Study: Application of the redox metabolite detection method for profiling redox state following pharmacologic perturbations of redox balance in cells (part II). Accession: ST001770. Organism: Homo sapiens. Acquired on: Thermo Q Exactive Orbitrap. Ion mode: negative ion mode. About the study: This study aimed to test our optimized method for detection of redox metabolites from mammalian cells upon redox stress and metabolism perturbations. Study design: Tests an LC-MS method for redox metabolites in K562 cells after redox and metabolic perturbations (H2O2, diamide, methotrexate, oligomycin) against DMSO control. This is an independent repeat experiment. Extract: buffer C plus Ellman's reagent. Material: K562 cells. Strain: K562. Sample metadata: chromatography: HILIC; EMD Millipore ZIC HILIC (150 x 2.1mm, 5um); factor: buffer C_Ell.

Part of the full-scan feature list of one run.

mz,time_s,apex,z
151.040,731,8.8e4,-
157.087,731,8.4e4,-
250.145,731,8.3e4,-
232.875,731,6.1e4,-
152.035,731,5.9e4,-
170.028,731,5.8e4,-
336.859,732,3.1e5,-
85.030,733,4.8e5,-
186.005,733,1.3e5,-
232.884,733,6.6e4,-
822.962,733,5.9e4,-
92.022,733,5.7e4,-
676.860,734,7.0e4,-
128.035,735,1.1e6,-
288.987,735,8.8e5,1
339.993,735,5.6e5,-
436.957,735,5.5e5,1
168.991,735,3.0e5,-
191.010,735,2.2e5,-
391.033,735,1.1e5,-
231.000,735,1.0e5,-
142.015,735,7.3e4,-
844.944,735,6.1e4,-
458.938,736,2.3e5,1
579.946,736,1.3e5,1
578.889,736,5.9e4,-
94.981,737,8.7e5,-
212.989,737,2.6e5,-
310.969,737,2.5e5,-
259.023,737,2.1e5,-
112.012,737,1.6e5,-
171.103,737,1.2e5,-
191.005,737,7.2e4,-
169.099,737,6.6e4,-
74.994,737,6.3e4,-
126.989,737,5.6e4,-
463.005,738,7.4e4,-
154.015,739,5.4e5,-
216.015,739,2.6e5,-
124.017,739,1.5e5,-
